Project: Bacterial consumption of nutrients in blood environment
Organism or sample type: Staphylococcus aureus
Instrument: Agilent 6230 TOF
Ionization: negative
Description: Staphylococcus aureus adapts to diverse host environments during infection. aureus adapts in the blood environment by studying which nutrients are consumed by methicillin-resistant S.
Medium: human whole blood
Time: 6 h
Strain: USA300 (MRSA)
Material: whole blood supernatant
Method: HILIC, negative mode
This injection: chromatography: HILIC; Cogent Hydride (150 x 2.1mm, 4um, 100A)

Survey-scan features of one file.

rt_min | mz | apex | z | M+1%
2.47 | 367.107 | 9.1e3 | - | -
2.47 | 278.013 | 9.0e3 | - | -
2.47 | 465.163 | 7.7e3 | - | -
2.47 | 497.183 | 7.1e3 | - | -
2.47 | 547.234 | 7.1e3 | - | -
2.47 | 490.142 | 6.9e3 | - | -
2.47 | 1092.049 | 6.7e3 | - | -
2.47 | 567.099 | 6.7e3 | - | -
2.47 | 457.116 | 6.5e3 | - | -
2.47 | 551.107 | 6.2e3 | - | -
2.48 | 693.253 | 3.0e4 | 1 | 37
2.48 | 133.921 | 2.8e4 | - | -
2.48 | 735.336 | 2.7e4 | 1 | 45
2.48 | 489.133 | 2.1e4 | 1 | 35
2.48 | 503.151 | 1.9e4 | - | -
2.48 | 535.226 | 1.6e4 | - | -
2.48 | 728.794 | 1.6e4 | - | -
2.48 | 526.832 | 1.5e4 | - | -
2.48 | 249.965 | 1.3e4 | - | -
2.48 | 595.276 | 1.1e4 | - | -
2.48 | 548.815 | 9.2e3 | - | -
2.48 | 532.253 | 8.8e3 | - | -
2.48 | 560.268 | 7.9e3 | - | -
2.48 | 265.035 | 7.7e3 | - | -
2.48 | 366.962 | 7.4e3 | - | -
2.48 | 475.196 | 7.3e3 | - | -
2.48 | 182.999 | 7.1e3 | - | -
2.48 | 549.239 | 7.0e3 | - | -
2.48 | 272.925 | 6.5e3 | - | -
2.48 | 486.153 | 6.1e3 | - | -
2.48 | 559.205 | 5.9e3 | - | -
2.50 | 532.839 | 3.0e4 | - | -
2.50 | 146.923 | 2.8e4 | - | -
2.50 | 785.516 | 2.7e4 | - | -
2.50 | 473.116 | 2.0e4 | 1 | 43
2.50 | 667.247 | 1.9e4 | - | -
2.50 | 481.167 | 1.7e4 | 1 | 39
2.50 | 515.167 | 1.5e4 | - | -
2.50 | 646.792 | 1.4e4 | - | -
2.50 | 110.978 | 1.4e4 | - | -
2.50 | 534.253 | 1.4e4 | - | -
2.50 | 652.798 | 1.3e4 | - | -
2.50 | 502.152 | 1.3e4 | - | -
2.50 | 750.776 | 1.2e4 | - | -
2.50 | 111.002 | 8.9e3 | - | -
2.50 | 469.142 | 8.7e3 | - | -
2.50 | 353.209 | 8.4e3 | - | -
2.50 | 849.340 | 8.2e3 | - | -
2.50 | 393.113 | 8.0e3 | - | -
2.50 | 509.206 | 7.9e3 | - | -
2.50 | 554.822 | 7.7e3 | - | -
2.50 | 517.179 | 7.7e3 | - | -
2.50 | 774.240 | 7.0e3 | - | -
2.50 | 243.022 | 6.9e3 | - | -
2.50 | 668.779 | 6.6e3 | - | -
2.50 | 158.950 | 6.5e3 | - | -
2.50 | 498.117 | 6.4e3 | - | -
2.50 | 414.875 | 6.4e3 | - | -
2.50 | 549.110 | 6.4e3 | - | -
2.50 | 330.882 | 6.3e3 | - | -
2.50 | 766.750 | 6.1e3 | - | -
2.50 | 166.994 | 6.1e3 | - | -
2.50 | 848.750 | 6.0e3 | - | -
2.52 | 434.863 | 1.4e4 | - | -
2.52 | 130.951 | 1.4e4 | - | -
2.52 | 407.135 | 1.0e4 | - | -
2.52 | 116.951 | 8.9e3 | - | -
2.52 | 622.258 | 7.0e3 | - | -
2.52 | 794.748 | 6.6e3 | 2 | 83
2.52 | 676.266 | 6.2e3 | - | -
2.52 | 794.211 | 6.1e3 | - | -
2.52 | 391.875 | 6.0e3 | - | -
2.53 | 439.087 | 1.8e4 | - | -
2.53 | 441.103 | 1.8e4 | - | -
2.53 | 537.069 | 1.1e4 | - | -
2.53 | 539.083 | 9.4e3 | - | -
2.53 | 499.158 | 7.8e3 | - | -
2.53 | 233.943 | 7.6e3 | - | -
2.53 | 599.257 | 7.0e3 | - | -
2.53 | 323.164 | 7.0e3 | - | -
2.53 | 520.202 | 6.8e3 | - | -
2.55 | 578.284 | 2.5e4 | 1 | 31
2.55 | 505.225 | 1.4e4 | 1 | 37
2.55 | 755.832 | 1.4e4 | - | -
2.55 | 250.057 | 9.6e3 | - | -
2.55 | 312.056 | 9.3e3 | - | -
2.55 | 252.913 | 9.0e3 | - | -
2.55 | 309.162 | 8.0e3 | - | -
2.55 | 787.521 | 7.5e3 | - | -
2.55 | 235.989 | 7.0e3 | - | -
2.55 | 187.942 | 6.8e3 | - | -
2.55 | 673.833 | 6.7e3 | - | -
2.55 | 696.239 | 6.0e3 | - | -
2.55 | 800.534 | 6.0e3 | - | -
2.57 | 657.855 | 1.9e4 | - | -
2.57 | 253.005 | 8.8e3 | - | -
2.57 | 419.942 | 6.5e3 | - | -
2.58 | 277.034 | 1.2e4 | - | -
2.58 | 479.167 | 1.2e4 | - | -
2.58 | 611.271 | 8.2e3 | - | -
2.58 | 522.318 | 7.6e3 | - | -
2.58 | 509.198 | 7.3e3 | - | -
2.58 | 760.890 | 7.1e3 | - | -
2.60 | 699.188 | 2.8e4 | 1 | 35
2.60 | 493.199 | 9.9e3 | - | -
2.60 | 379.097 | 8.0e3 | - | -
2.62 | 341.942 | 2.5e4 | - | -
2.62 | 243.966 | 2.0e4 | - | -
2.62 | 601.209 | 1.2e4 | - | -
2.62 | 625.290 | 9.7e3 | 1 | 54
2.62 | 711.925 | 8.6e3 | - | -
2.62 | 546.264 | 7.5e3 | - | -
2.62 | 605.320 | 7.3e3 | - | -
2.62 | 792.979 | 7.1e3 | - | -
2.62 | 468.147 | 6.5e3 | - | -
2.62 | 907.887 | 6.0e3 | - | -
2.63 | 564.933 | 2.9e4 | - | -
2.63 | 368.980 | 1.4e4 | - | -
2.63 | 569.991 | 1.2e4 | - | -
2.63 | 488.940 | 7.6e3 | - | -
2.63 | 809.906 | 6.8e3 | - | -
2.63 | 479.289 | 6.3e3 | - | -
2.63 | 912.943 | 6.1e3 | - | -
2.65 | 225.059 | 2.5e4 | - | -
2.65 | 436.181 | 2.2e4 | - | -
2.65 | 466.956 | 2.1e4 | - | -
2.65 | 126.002 | 2.1e4 | - | -
2.65 | 271.004 | 1.9e4 | - | -
2.65 | 667.967 | 1.9e4 | - | -
2.65 | 304.069 | 1.5e4 | - | -
2.65 | 689.947 | 1.5e4 | - | -
2.65 | 591.971 | 1.5e4 | - | -
2.65 | 1053.876 | 1.4e4 | - | -
2.65 | 787.926 | 1.3e4 | - | -
2.65 | 493.995 | 1.3e4 | - | -
2.65 | 466.128 | 1.2e4 | - | -
2.65 | 586.915 | 1.1e4 | - | -
2.65 | 79.957 | 9.6e3 | - | -
2.65 | 695.001 | 9.3e3 | - | -
2.65 | 597.029 | 9.0e3 | - | -
2.65 | 603.301 | 8.9e3 | - | -
2.65 | 464.213 | 7.9e3 | - | -
2.65 | 613.950 | 7.8e3 | - | -
2.65 | 542.953 | 7.2e3 | - | -
2.65 | 1045.009 | 6.2e3 | - | -
2.65 | 716.982 | 6.1e3 | - | -
2.67 | 217.029 | 3.2e4 | - | -
2.67 | 450.197 | 2.0e4 | - | -
2.67 | 187.004 | 1.8e4 | - | -
2.67 | 422.164 | 1.1e4 | - | -
2.67 | 242.049 | 9.6e3 | - | -
2.67 | 814.964 | 8.2e3 | - | -
2.67 | 1058.901 | 7.5e3 | - | -
2.67 | 126.988 | 6.0e3 | - | -
2.68 | 684.890 | 1.4e4 | - | -
2.68 | 577.277 | 7.3e3 | - | -
2.68 | 272.924 | 6.3e3 | - | -
2.70 | 653.309 | 1.2e4 | 1 | 44
2.70 | 477.243 | 1.1e4 | - | -
2.70 | 782.870 | 7.8e3 | - | -
2.70 | 245.037 | 6.4e3 | - | -
2.72 | 574.252 | 2.4e4 | 1 | 34
2.72 | 476.275 | 2.3e4 | - | -
2.72 | 116.926 | 1.7e4 | - | -
2.72 | 559.877 | 1.4e4 | - | -
2.72 | 503.158 | 1.1e4 | - | -
2.72 | 461.901 | 1.1e4 | - | -
2.72 | 758.487 | 8.2e3 | - | -
2.72 | 252.996 | 8.0e3 | - | -
2.72 | 363.930 | 7.0e3 | - | -
2.72 | 498.298 | 6.8e3 | - | -
2.72 | 673.831 | 6.0e3 | - | -
2.73 | 83.975 | 2.3e4 | - | -
2.73 | 160.970 | 1.2e4 | - | -
2.73 | 521.213 | 1.2e4 | - | -
2.73 | 464.311 | 9.8e3 | - | -
2.73 | 266.976 | 8.8e3 | - | -
2.73 | 551.252 | 7.3e3 | - | -
2.73 | 343.024 | 6.8e3 | - | -
2.73 | 235.993 | 6.7e3 | - | -
2.75 | 452.276 | 2.1e4 | 1 | 29
2.75 | 178.843 | 1.6e4 | - | -
2.75 | 639.303 | 1.3e4 | 1 | 41
2.75 | 110.977 | 1.2e4 | - | -
2.75 | 562.286 | 1.0e4 | - | -
2.75 | 857.515 | 7.1e3 | - | -
2.75 | 180.030 | 7.0e3 | - | -
2.75 | 175.023 | 6.7e3 | - | -
2.75 | 462.294 | 6.0e3 | - | -
2.77 | 786.520 | 1.5e4 | - | -
2.77 | 757.484 | 1.3e4 | - | -
2.77 | 483.168 | 1.2e4 | - | -
2.77 | 497.189 | 8.7e3 | - | -
2.77 | 367.107 | 8.6e3 | - | -
2.77 | 171.058 | 8.2e3 | - | -
2.77 | 635.057 | 7.6e3 | - | -
2.77 | 474.116 | 7.3e3 | - | -
2.77 | 173.997 | 6.3e3 | - | -
2.77 | 512.122 | 5.9e3 | - | -
2.78 | 519.199 | 1.5e4 | - | -
